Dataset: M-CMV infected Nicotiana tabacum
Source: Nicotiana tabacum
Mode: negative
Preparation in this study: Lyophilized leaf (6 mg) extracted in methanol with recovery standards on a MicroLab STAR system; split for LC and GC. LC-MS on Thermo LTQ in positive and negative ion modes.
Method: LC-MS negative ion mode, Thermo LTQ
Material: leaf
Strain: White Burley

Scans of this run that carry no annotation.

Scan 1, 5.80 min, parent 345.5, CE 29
strong (>30%): 313.3
medium (5-30%): 314.2 331.3 332.3

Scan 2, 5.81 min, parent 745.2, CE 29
strong (>30%): 249.2 277.2 507.4
medium (5-30%): 508.4 513.0
weak (<5%): 253.1 279.3 485.2 509.3 744.8

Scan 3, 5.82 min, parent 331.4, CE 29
strong (>30%): 313.3
medium (5-30%): 314.3 331.3

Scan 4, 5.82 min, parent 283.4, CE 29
strong (>30%): 265.2 266.2 283.2
medium (5-30%): 239.2 251.1
weak (<5%): 140.9 149.0 156.9 195.2 198.2 215.1 220.2 221.2 223.1 223.9 226.1 237.4 238.2 267.2

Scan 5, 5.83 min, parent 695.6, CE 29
strong (>30%): 279.3 415.2 433.2
medium (5-30%): 280.4 416.2 434.3
weak (<5%): 459.4

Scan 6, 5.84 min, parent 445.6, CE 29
strong (>30%): 313.2 415.4
medium (5-30%): 191.0 295.3 314.2 331.2 416.3 427.4
weak (<5%): 332.3 428.5

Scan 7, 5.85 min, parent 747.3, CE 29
strong (>30%): 249.2 277.3
medium (5-30%): 278.3 485.2 513.2
weak (<5%): 250.2 509.4

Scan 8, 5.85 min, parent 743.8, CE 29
strong (>30%): 507.3
medium (5-30%): 279.1 508.4
weak (<5%): 415.4 489.2 743.7

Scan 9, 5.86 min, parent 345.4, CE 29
strong (>30%): 313.2
medium (5-30%): 314.3 331.3 332.3

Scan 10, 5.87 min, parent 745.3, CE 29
strong (>30%): 249.1 277.2 507.3
medium (5-30%): 485.1 508.3 513.1
weak (<5%): 279.3

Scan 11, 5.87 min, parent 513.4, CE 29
strong (>30%): 277.1
medium (5-30%): 253.2

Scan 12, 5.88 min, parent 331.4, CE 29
strong (>30%): 313.4
medium (5-30%): 314.4 331.3

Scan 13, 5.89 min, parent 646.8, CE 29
strong (>30%): 364.5 365.5 390.5 616.8 627.7 628.7
medium (5-30%): 237.3 263.2 347.4 366.5 391.4 406.4 598.7 599.7 614.8 615.9 617.7 629.8
weak (<5%): 264.2 268.2 348.5 392.4 407.6

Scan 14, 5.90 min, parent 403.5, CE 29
strong (>30%): 313.2 387.3
medium (5-30%): 148.9 314.4 331.4 388.3
weak (<5%): 332.3

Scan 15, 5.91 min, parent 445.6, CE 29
strong (>30%): 313.3 415.4
medium (5-30%): 190.9 314.3 331.3 416.5 427.5 428.4
weak (<5%): 295.3 332.3

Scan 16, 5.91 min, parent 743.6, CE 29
strong (>30%): 507.2
medium (5-30%): 279.3 506.6 508.3
weak (<5%): 415.3 741.8

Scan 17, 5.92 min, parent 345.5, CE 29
strong (>30%): 313.3
medium (5-30%): 314.3 331.2 332.3

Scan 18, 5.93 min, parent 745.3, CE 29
strong (>30%): 249.1 277.2 507.3
medium (5-30%): 508.3 513.2
weak (<5%): 279.4 415.2 485.3 509.4

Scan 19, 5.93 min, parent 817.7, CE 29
strong (>30%): 537.4 561.3
medium (5-30%): 538.4 562.4
weak (<5%): 579.4

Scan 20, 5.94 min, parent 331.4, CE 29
strong (>30%): 313.2
medium (5-30%): 314.2 331.3

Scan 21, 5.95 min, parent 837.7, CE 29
strong (>30%): 559.4
medium (5-30%): 560.5
weak (<5%): 577.4

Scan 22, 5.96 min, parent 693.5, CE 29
strong (>30%): 277.2 279.2 413.2 415.3 431.2 433.2
medium (5-30%): 278.5 280.3 414.2 416.4
weak (<5%): 432.2 434.4

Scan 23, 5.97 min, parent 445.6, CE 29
strong (>30%): 313.2 415.3
medium (5-30%): 191.0 314.2 331.3 416.4 427.5 428.5
weak (<5%): 295.3 332.3

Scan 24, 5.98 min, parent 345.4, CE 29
strong (>30%): 313.4
medium (5-30%): 314.3 331.3 332.4

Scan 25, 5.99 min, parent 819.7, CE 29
strong (>30%): 537.3 538.3 561.3
medium (5-30%): 539.4 562.3 563.4 817.5
weak (<5%): 555.5

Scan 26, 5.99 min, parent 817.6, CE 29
strong (>30%): 537.4 561.4
medium (5-30%): 538.5 559.4 562.4
weak (<5%): 555.4 579.4

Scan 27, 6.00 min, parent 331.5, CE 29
strong (>30%): 313.3
medium (5-30%): 314.2 331.2

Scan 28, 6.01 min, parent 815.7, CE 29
strong (>30%): 537.3 559.2
medium (5-30%): 538.4 560.3
weak (<5%): 555.4 577.4

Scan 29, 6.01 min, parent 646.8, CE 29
strong (>30%): 364.5 365.4 390.4 614.7 616.7 617.7 627.7 628.6
medium (5-30%): 237.2 263.2 347.3 366.4 391.4 406.3 598.7 599.8 615.7 629.6
weak (<5%): 264.3 298.3 348.3 367.5 392.4 407.4

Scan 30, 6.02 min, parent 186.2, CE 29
strong (>30%): 123.9 124.9 146.9 147.9 166.0 166.9 167.9
medium (5-30%): 88.9 89.8 90.8 91.7 92.9 115.1 115.9 116.9 121.9 122.9 135.0 136.0 140.9 145.8 149.0 153.9 154.9 169.0
weak (<5%): 71.7 93.8 104.0 104.7 110.7 111.7 121.0 134.0 139.8 142.9 186.0
